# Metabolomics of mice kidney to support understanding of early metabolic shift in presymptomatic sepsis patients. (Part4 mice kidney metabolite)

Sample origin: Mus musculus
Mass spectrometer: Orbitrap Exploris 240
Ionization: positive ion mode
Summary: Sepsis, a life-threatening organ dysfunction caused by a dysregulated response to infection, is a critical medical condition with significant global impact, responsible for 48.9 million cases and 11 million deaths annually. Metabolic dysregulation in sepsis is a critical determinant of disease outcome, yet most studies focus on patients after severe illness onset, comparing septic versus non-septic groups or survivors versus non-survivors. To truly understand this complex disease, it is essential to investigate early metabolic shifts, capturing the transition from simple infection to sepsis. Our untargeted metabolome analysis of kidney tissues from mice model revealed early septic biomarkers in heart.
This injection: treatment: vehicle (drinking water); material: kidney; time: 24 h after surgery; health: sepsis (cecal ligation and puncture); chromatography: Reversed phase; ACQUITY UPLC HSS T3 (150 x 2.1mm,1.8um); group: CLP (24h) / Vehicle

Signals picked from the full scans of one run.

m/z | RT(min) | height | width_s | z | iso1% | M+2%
72.081 | 3.55 | 4.1e5 | 5 | 1 | 5 | -
205.118 | 3.55 | 3.2e5 | 5 | 1 | 10 | -
89.964 | 3.62 | 7.8e5 | 9 | - | - | -
221.113 | 3.62 | 7.0e5 | 5 | - | - | -
117.959 | 3.63 | 1.4e6 | 14 | - | - | -
136.062 | 3.69 | 1.8e6 | 6 | 1 | 5 | -
246.145 | 3.78 | 1.5e6 | 6 | 1 | 10 | 1
86.096 | 3.79 | 1.2e6 | 2 | - | - | -
351.159 | 3.81 | 8.5e5 | 6 | 1 | 15 | 4
232.027 | 3.84 | 4.8e5 | 6 | 1 | 7 | 11
69.070 | 3.85 | 3.9e5 | 5 | 1 | 8 | -
116.107 | 3.86 | 6.7e5 | 3 | 1 | 6 | -
218.139 | 3.91 | 1.8e6 | 6 | 1 | 11 | 1
89.964 | 3.96 | 8.0e5 | 4 | - | - | -
117.959 | 4.00 | 1.5e6 | 11 | - | - | -
242.089 | 4.03 | 6.0e5 | 5 | 1 | 9 | 8
189.123 | 4.04 | 1.4e6 | 4 | 1 | 9 | -
141.158 | 4.05 | 2.5e6 | 6 | - | - | -
95.153 | 4.05 | 1.3e6 | 6 | 1 | 5 | -
191.103 | 4.05 | 4.3e5 | 5 | 1 | 10 | -
260.172 | 4.09 | 2.1e6 | 6 | 1 | 10 | 1
117.959 | 4.11 | 1.4e6 | 7 | - | - | -
118.086 | 4.11 | 1.1e6 | 14 | - | - | -
150.055 | 4.12 | 1.8e6 | 6 | 1 | 9 | -
168.065 | 4.12 | 1.6e6 | 6 | 1 | 8 | -
86.096 | 4.12 | 8.9e5 | 2 | - | - | -
89.964 | 4.12 | 6.9e5 | 8 | - | - | -
69.045 | 4.12 | 5.7e5 | 8 | - | - | -
345.225 | 4.18 | 5.2e5 | 5 | 1 | 13 | -
73.969 | 4.18 | 3.2e5 | 57 | - | - | -
133.105 | 4.19 | 2.8e6 | 5 | 1 | 2 | -
232.027 | 4.19 | 1.4e6 | 6 | 1 | 8 | 8
317.116 | 4.19 | 1.0e6 | 5 | 1 | 12 | 16
448.210 | 4.19 | 1.0e6 | 5 | 1 | 20 | 5
447.203 | 4.19 | 7.0e5 | 5 | - | - | -
363.121 | 4.19 | 5.2e5 | 5 | 1 | 18 | -
578.298 | 4.19 | 4.7e5 | 5 | 1 | 33 | 6
80.049 | 4.20 | 1.3e6 | 5 | - | - | -
763.312 | 4.20 | 4.7e5 | 5 | - | - | -
764.317 | 4.20 | 3.9e5 | 5 | 1 | 28 | 20
502.130 | 4.20 | 3.8e5 | 5 | 2 | 52 | -
221.095 | 4.23 | 5.4e5 | 4 | 1 | 12 | -
237.090 | 4.23 | 3.2e5 | 5 | - | - | -
367.144 | 4.24 | 2.7e6 | 3 | 1 | 17 | -
222.112 | 4.24 | 1.7e6 | 7 | 1 | 14 | -
246.079 | 4.24 | 4.0e5 | 3 | - | - | -
143.081 | 4.25 | 4.0e5 | 3 | - | - | -
219.134 | 4.26 | 2.6e6 | 3 | 1 | 10 | -
268.140 | 4.26 | 1.5e6 | 3 | 1 | 12 | -
117.959 | 4.27 | 1.2e6 | 4 | - | - | -
143.118 | 4.27 | 9.2e5 | 3 | - | - | -
355.173 | 4.27 | 3.6e5 | 3 | 1 | 14 | -
138.043 | 4.28 | 1.1e6 | 5 | 1 | 5 | -
175.002 | 4.28 | 8.8e5 | 5 | 1 | 5 | 7
90.055 | 4.28 | 5.8e5 | 4 | - | - | -
236.971 | 4.28 | 5.1e5 | 3 | - | - | -
74.096 | 4.28 | 3.8e5 | 38 | - | - | -
69.045 | 4.29 | 4.7e5 | 3 | - | - | -
208.640 | 4.29 | 4.4e5 | 3 | 2 | 25 | -
522.327 | 4.29 | 3.7e5 | 2 | 2 | 48 | -
80.049 | 4.30 | 2.2e6 | 10 | 1 | 6 | -
232.129 | 4.30 | 2.2e6 | 3 | 1 | 11 | -
351.159 | 4.32 | 1.3e6 | 3 | 1 | 13 | -
382.717 | 4.33 | 9.4e5 | 3 | 2 | 35 | -
335.006 | 4.33 | 4.4e5 | 4 | 1 | 11 | 50
243.145 | 4.33 | 3.2e5 | 3 | - | - | -
118.086 | 4.34 | 9.8e5 | 6 | - | - | -
310.151 | 4.35 | 6.3e5 | 3 | 2 | 31 | -
69.045 | 4.36 | 4.7e5 | 6 | 1 | 5 | -
146.118 | 4.36 | 3.9e5 | 10 | - | - | -
317.193 | 4.36 | 3.8e5 | 2 | - | - | -
345.250 | 4.36 | 3.6e5 | 3 | - | - | -
167.091 | 4.38 | 5.4e5 | 8 | 1 | 6 | -
152.107 | 4.38 | 4.7e5 | 8 | - | - | -
190.618 | 4.38 | 3.9e5 | 3 | - | - | -
199.132 | 4.38 | 3.8e5 | 3 | - | - | -
117.959 | 4.39 | 1.2e6 | 8 | - | - | -
397.256 | 4.39 | 6.7e5 | 4 | 1 | 19 | -
262.129 | 4.39 | 5.0e5 | 3 | - | - | -
202.071 | 4.39 | 4.7e5 | 3 | 1 | 9 | -
226.082 | 4.40 | 2.3e6 | 3 | 1 | 10 | -
246.145 | 4.40 | 1.9e6 | 3 | 1 | 9 | -
317.218 | 4.40 | 1.6e6 | 3 | 1 | 16 | -
403.230 | 4.40 | 1.4e6 | 3 | - | - | -
112.051 | 4.40 | 1.0e6 | 3 | - | - | -
247.075 | 4.40 | 8.4e5 | 3 | - | - | -
228.134 | 4.40 | 6.5e5 | 3 | 1 | 11 | -
229.118 | 4.40 | 6.2e5 | 3 | 1 | 11 | -
86.096 | 4.41 | 2.5e6 | 3 | 1 | 5 | -
80.049 | 4.41 | 1.7e6 | 8 | - | - | -
123.044 | 4.41 | 1.3e6 | 3 | 1 | 8 | -
147.044 | 4.41 | 1.1e6 | 3 | 1 | 11 | -
217.118 | 4.41 | 1.1e6 | 4 | 1 | 8 | -
318.120 | 4.41 | 9.1e5 | 3 | 1 | 14 | -
286.083 | 4.41 | 7.3e5 | 3 | - | - | -
119.049 | 4.41 | 6.7e5 | 3 | - | - | -
189.073 | 4.41 | 6.6e5 | 10 | 1 | 7 | -
282.006 | 4.41 | 5.8e5 | 3 | - | - | -
269.113 | 4.41 | 5.4e5 | 3 | - | - | -
204.063 | 4.41 | 4.5e5 | 3 | 1 | 16 | -
230.102 | 4.41 | 4.5e5 | 3 | - | - | -
201.123 | 4.41 | 4.4e5 | 3 | - | - | -
329.722 | 4.41 | 4.3e5 | 3 | - | - | -
292.651 | 4.42 | 1.3e6 | 3 | 2 | 30 | -
252.151 | 4.42 | 5.9e5 | 2 | - | - | -
319.161 | 4.42 | 4.2e5 | 3 | - | - | -
205.118 | 4.43 | 1.1e6 | 3 | 1 | 11 | -
187.108 | 4.43 | 6.6e5 | 3 | - | - | -
383.204 | 4.43 | 5.2e5 | 2 | - | - | -
289.151 | 4.43 | 5.2e5 | 3 | - | - | -
367.665 | 4.43 | 3.4e5 | 3 | 2 | 40 | -
230.125 | 4.44 | 1.7e6 | 3 | - | - | -
158.154 | 4.45 | 2.1e6 | 3 | 1 | 10 | -
118.086 | 4.45 | 9.5e5 | 13 | - | - | -
473.932 | 4.45 | 8.9e5 | 3 | 3 | 75 | -
207.080 | 4.45 | 8.2e5 | 3 | 1 | 6 | -
104.053 | 4.45 | 6.1e5 | 3 | - | - | -
258.181 | 4.45 | 5.7e5 | 3 | - | - | -
233.113 | 4.45 | 5.5e5 | 3 | - | - | -
69.045 | 4.45 | 4.5e5 | 6 | - | - | -
710.395 | 4.45 | 3.4e5 | 3 | 2 | 71 | -
221.095 | 4.47 | 2.5e6 | 3 | 1 | 8 | -
328.169 | 4.47 | 1.7e6 | 3 | 2 | 34 | -
176.128 | 4.47 | 9.9e5 | 3 | - | - | -
310.176 | 4.48 | 2.7e6 | 3 | 1 | 14 | -
126.066 | 4.48 | 2.3e6 | 3 | - | - | -
508.796 | 4.48 | 7.4e5 | 2 | 2 | 52 | -
290.182 | 4.48 | 7.0e5 | 3 | - | - | -
304.139 | 4.48 | 5.2e5 | 2 | - | - | -
204.087 | 4.49 | 7.4e5 | 3 | - | - | -
236.113 | 4.49 | 4.6e5 | 3 | - | - | -
318.177 | 4.50 | 1.0e6 | 3 | 1 | 12 | -
260.197 | 4.50 | 4.8e5 | 4 | 1 | 14 | -
233.642 | 4.50 | 4.1e5 | 3 | 2 | 23 | -
356.193 | 4.51 | 8.4e5 | 3 | - | - | -
249.108 | 4.52 | 5.7e5 | 3 | - | - | -
204.979 | 4.52 | 5.2e5 | 3 | - | - | -
87.044 | 4.52 | 4.3e5 | 4 | - | - | -
289.151 | 4.52 | 3.4e5 | 3 | - | - | -
279.101 | 4.52 | 3.4e5 | 3 | - | - | -
186.112 | 4.54 | 4.0e5 | 3 | - | - | -
150.077 | 4.54 | 3.9e5 | 3 | - | - | -
371.113 | 4.55 | 1.6e6 | 3 | 1 | 15 | -
326.182 | 4.55 | 4.6e5 | 3 | - | - | -
213.123 | 4.56 | 2.8e6 | 19 | 1 | 11 | -
381.159 | 4.56 | 2.5e6 | 3 | 1 | 17 | -
247.129 | 4.56 | 2.2e6 | 3 | 1 | 16 | -
187.108 | 4.56 | 1.8e6 | 3 | - | - | -
346.172 | 4.56 | 1.0e6 | 3 | 1 | 17 | -
117.959 | 4.56 | 9.7e5 | 5 | - | - | -
343.725 | 4.56 | 8.1e5 | 3 | 2 | 36 | -
260.095 | 4.56 | 4.6e5 | 3 | - | - | -
276.101 | 4.56 | 4.4e5 | 4 | - | - | -
576.323 | 4.57 | 1.3e6 | 3 | 2 | 65 | -
631.123 | 4.57 | 1.3e6 | 2 | - | - | -
288.665 | 4.57 | 8.6e5 | 3 | - | - | -
402.524 | 4.57 | 7.0e5 | 2 | - | - | -
288.916 | 4.57 | 5.5e5 | 3 | - | - | -
69.045 | 4.57 | 4.7e5 | 5 | - | - | -
104.071 | 4.59 | 2.5e6 | 3 | - | - | -
408.190 | 4.59 | 1.3e6 | 3 | 2 | 40 | -
180.102 | 4.59 | 9.5e5 | 3 | - | - | -
229.118 | 4.59 | 6.6e5 | 3 | - | - | -
407.686 | 4.59 | 3.7e5 | 2 | - | - | -
277.158 | 4.60 | 1.9e6 | 3 | 2 | 30 | -
344.147 | 4.60 | 1.5e6 | 3 | 1 | 16 | -
283.129 | 4.60 | 9.4e5 | 3 | 1 | 14 | -
262.140 | 4.60 | 9.3e5 | 4 | 1 | 11 | -
310.140 | 4.60 | 8.3e5 | 3 | 1 | 15 | -
197.090 | 4.60 | 5.2e5 | 3 | - | - | -
347.229 | 4.60 | 4.5e5 | 3 | - | - | -
383.229 | 4.60 | 4.3e5 | 3 | - | - | -
553.310 | 4.60 | 4.0e5 | 2 | - | - | -
245.077 | 4.61 | 1.3e6 | 3 | - | - | -
468.220 | 4.61 | 6.2e5 | 3 | - | - | -
150.058 | 4.62 | 5.5e5 | 3 | 1 | 11 | -
410.234 | 4.62 | 4.2e5 | 3 | 3 | 47 | -
117.959 | 4.64 | 9.5e5 | 4 | - | - | -
116.071 | 4.64 | 5.2e5 | 3 | - | - | -
422.256 | 4.64 | 5.2e5 | 3 | 2 | 58 | -
464.801 | 4.64 | 4.8e5 | 2 | 2 | 51 | -
331.234 | 4.65 | 8.3e5 | 3 | - | - | -
222.656 | 4.65 | 5.7e5 | 3 | 2 | 18 | -
407.177 | 4.65 | 4.4e5 | 3 | - | - | -
267.145 | 4.65 | 3.2e5 | 3 | - | - | -
232.129 | 4.66 | 1.5e6 | 3 | 1 | 12 | -
214.119 | 4.66 | 1.3e6 | 3 | - | - | -
278.117 | 4.66 | 1.2e6 | 3 | 1 | 14 | -
215.103 | 4.66 | 1.1e6 | 3 | 1 | 11 | -
86.096 | 4.66 | 8.9e5 | 5 | 1 | 7 | -
287.669 | 4.66 | 7.4e5 | 2 | 2 | 29 | -
259.104 | 4.67 | 6.3e5 | 3 | - | - | -
363.188 | 4.67 | 3.2e5 | 3 | - | - | -
312.701 | 4.68 | 1.9e6 | 3 | 2 | 31 | -
383.138 | 4.68 | 1.8e6 | 3 | - | - | -
373.256 | 4.68 | 1.2e6 | 3 | 1 | 14 | -
112.050 | 4.68 | 7.2e5 | 3 | - | - | -
282.142 | 4.68 | 6.0e5 | 3 | - | - | -
388.256 | 4.68 | 4.4e5 | 3 | - | - | -
196.181 | 4.68 | 3.9e5 | 3 | - | - | -
